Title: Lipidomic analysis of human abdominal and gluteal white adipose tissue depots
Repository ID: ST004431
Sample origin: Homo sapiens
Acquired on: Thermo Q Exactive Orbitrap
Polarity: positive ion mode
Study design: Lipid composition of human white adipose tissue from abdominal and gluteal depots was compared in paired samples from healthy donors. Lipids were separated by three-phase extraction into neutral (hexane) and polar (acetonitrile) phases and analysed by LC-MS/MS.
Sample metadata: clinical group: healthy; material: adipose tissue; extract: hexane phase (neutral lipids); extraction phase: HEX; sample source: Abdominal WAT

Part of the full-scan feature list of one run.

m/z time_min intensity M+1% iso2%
900.7158 18.81 1.0e6 - -
881.7509 18.81 6.4e5 - -
947.8459 18.81 5.5e5 - -
446.2755 18.85 1.3e6 - -
951.7386 18.85 7.9e5 69 -
614.4857 18.85 3.5e5 - -
280.1626 18.85 1.8e5 - -
944.7018 18.89 1.4e6 - -
853.7313 18.89 1.2e6 - -
870.8935 18.89 9.2e5 - -
802.7649 18.89 8.0e5 - -
597.4872 18.89 7.2e5 - -
934.6743 18.89 5.6e5 - -
681.4855 18.89 2.6e5 - -
1011.6802 18.94 7.6e5 - -
942.8090 18.94 6.7e5 - -
960.6857 18.94 6.6e5 - -
933.6716 18.94 4.9e5 - -
570.4585 18.94 4.7e5 - -
851.7938 18.94 3.9e5 - -
304.1542 18.94 3.0e5 - -
343.2955 18.94 2.3e5 - -
724.6857 18.98 3.9e5 - -
698.2559 18.98 3.7e5 - -
814.6929 18.98 3.2e5 - -
556.4436 18.98 2.4e5 - -
801.6407 19.02 1.3e6 58 -
452.3224 19.02 7.9e5 - -
535.4728 19.02 5.9e5 - -
507.4421 19.02 4.5e5 - -
563.5048 19.02 3.6e5 - -
624.2381 19.02 3.3e5 - -
837.7305 19.02 2.3e5 - -
482.4285 19.02 2.2e5 - -
533.4573 19.02 2.0e5 - -
281.2476 19.02 1.7e5 - -
832.8227 19.07 8.4e5 57 -
750.6979 19.07 4.3e5 - -
865.7648 19.07 4.0e5 - -
419.2471 19.07 2.8e5 - -
283.2636 19.07 2.5e5 - -
354.2851 19.07 2.5e5 - -
600.4704 19.07 2.2e5 - -
905.6962 19.11 9.2e5 52 -
806.6617 19.11 7.2e5 - -
327.0082 19.11 4.7e5 - -
273.1674 19.11 4.1e5 - -
311.2219 19.11 2.8e5 - -
509.4574 19.16 1.0e6 - -
946.8402 19.16 9.6e5 - -
775.6245 19.16 6.8e5 - -
481.4252 19.16 5.5e5 - -
561.4878 19.16 5.5e5 - -
362.9266 19.16 4.8e5 - -
430.9143 19.16 4.7e5 - -
537.4890 19.16 4.6e5 - -
357.1470 19.16 2.9e5 - -
331.0024 19.16 1.7e5 - -
778.7678 19.20 1.1e6 - -
913.8041 19.20 5.3e5 - -
927.7887 19.20 4.7e5 - -
940.8006 19.20 4.3e5 - -
841.7297 19.20 3.8e5 - -
971.7327 19.20 3.0e5 - -
610.1845 19.20 2.9e5 - -
684.2047 19.20 2.8e5 - -
371.1633 19.20 2.4e5 - -
299.2583 19.20 2.2e5 - -
995.7294 19.24 6.9e5 - -
931.7021 19.24 4.8e5 - -
613.5606 19.24 2.9e5 - -
336.3109 19.24 1.5e5 - -
902.8142 19.29 7.5e5 - -
895.8152 19.29 6.9e5 - -
820.8667 19.46 1.4e6 - -
847.5555 19.50 1.3e6 - -
574.4927 19.59 1.3e6 - -
937.8080 19.59 8.9e5 - -
854.7181 19.63 1.2e6 - -
313.2742 19.68 4.6e5 - -
877.7846 19.72 1.1e6 - -
663.4543 19.72 7.6e5 - -
596.4385 19.72 6.1e5 - -
551.5049 19.77 9.7e5 - -
295.2272 19.81 4.0e5 - -
508.3856 19.90 6.9e5 - -
272.2589 19.90 6.3e5 - -
474.3072 19.90 4.1e5 - -
971.7274 19.98 7.9e5 - -
482.4062 19.98 5.8e5 - -
589.5207 19.98 5.4e5 - -
313.1439 19.98 4.1e5 - -
371.3163 19.98 3.6e5 - -
907.7039 20.03 9.7e5 - -
868.6891 20.03 9.2e5 - -
829.7281 20.03 8.5e5 - -
819.7312 20.03 7.2e5 - -
818.7266 20.03 6.6e5 - -
918.8074 20.03 5.0e5 - -
646.3816 20.03 2.8e5 - -
901.7246 20.07 1.1e6 - -
752.7161 20.07 9.8e5 75 -
804.7436 20.07 7.9e5 77 -
327.3819 20.07 3.3e5 - -
423.2000 20.07 3.1e5 - -
350.3268 20.07 2.5e5 - -
509.4575 20.11 1.5e6 - -
418.2442 20.11 1.3e6 - -
778.7319 20.11 1.1e6 56 -
561.4889 20.11 1.0e6 - -
516.4270 20.11 8.9e5 - -
861.8864 20.11 8.9e5 - -
339.2896 20.11 3.6e5 - -
309.2278 20.11 2.6e5 - -
535.4729 20.16 1.5e6 39 -
809.8225 20.16 1.4e6 - -
793.7101 20.16 5.7e5 - -
732.6018 20.16 5.4e5 - -
279.1595 20.16 4.9e5 - -
587.5048 20.16 4.4e5 - -
362.2260 20.16 4.3e5 - -
396.3677 20.16 4.0e5 - -
420.3332 20.16 3.4e5 - -
880.7765 20.20 1.2e6 - -
917.7573 20.20 9.9e5 - -
906.7930 20.20 9.3e5 - -
997.7428 20.20 8.9e5 77 -
452.3228 20.20 7.2e5 - -
378.2490 20.20 5.3e5 - -
329.0053 20.20 3.8e5 - -
537.4885 20.24 1.2e6 36 -
552.4125 20.24 7.5e5 - -
830.7596 20.24 7.2e5 - -
510.4608 20.24 5.2e5 - -
488.3957 20.24 4.7e5 - -
464.3590 20.24 4.3e5 - -
610.5418 20.24 3.5e5 - -
368.4258 20.24 3.4e5 - -
962.8174 20.24 3.4e5 - -
664.4595 20.29 4.1e5 - -
267.1961 20.29 2.9e5 - -
269.2116 20.29 2.1e5 - -
312.3629 20.33 5.9e5 - -
930.8395 20.51 1.5e6 - -
805.7256 20.72 1.5e6 - -
804.7458 20.86 1.5e6 - -
939.8200 20.86 1.2e6 - -
394.3530 20.86 4.2e5 - -
830.7606 20.90 8.5e5 - -
921.7237 20.90 8.1e5 - -
900.6827 20.94 1.1e6 - -
817.6696 20.94 1.1e6 - -
596.4380 20.99 6.8e5 - -
847.7597 21.03 9.1e5 - -
251.1857 21.03 7.4e5 - -
927.7242 21.03 7.2e5 - -
922.7302 21.03 5.0e5 - -
864.7060 21.07 1.3e6 - -
947.7312 21.07 9.7e5 - -
794.7233 21.07 9.2e5 56 -
863.6041 21.07 7.1e5 - -
684.4904 21.07 5.7e5 - -
818.7607 21.12 8.6e5 - -
452.3228 21.12 8.5e5 - -
552.4115 21.12 7.6e5 - -
535.5096 21.12 5.8e5 - -
474.3069 21.12 4.6e5 - -
269.2114 21.12 3.7e5 - -
792.7097 21.12 3.1e5 - -
516.4266 21.16 9.0e5 - -
934.8220 21.16 8.5e5 71 -
640.4643 21.16 6.6e5 - -
508.3855 21.16 5.2e5 - -
371.3160 21.16 4.8e5 - -
768.7088 21.16 4.7e5 - -
267.1958 21.16 3.3e5 - -
821.7437 21.20 9.4e5 - -
591.5338 21.20 9.2e5 54 -
818.7238 21.20 4.3e5 - -
844.7754 21.25 5.9e5 - -
438.3795 21.25 5.3e5 - -
378.2491 21.25 5.1e5 - -
509.4939 21.25 4.0e5 - -
284.3314 21.25 3.6e5 - -
468.3903 21.29 3.0e5 - -
663.4545 21.34 5.4e5 - -
604.4640 21.34 5.2e5 - -
933.7924 21.42 1.3e6 - -
877.0931 21.55 1.2e6 - -
851.5845 21.86 1.1e6 - -
933.7884 21.91 1.1e6 63 -
923.7309 21.91 8.4e5 - -
936.8381 21.91 6.3e5 77 -
949.7445 21.99 1.1e6 55 -
640.4645 21.99 5.6e5 - -
780.7442 22.08 1.5e6 56 -
845.7007 22.08 1.4e6 63 -
825.8794 22.08 9.2e5 - -
941.8336 22.08 6.6e5 - -
339.2896 22.08 5.7e5 - -
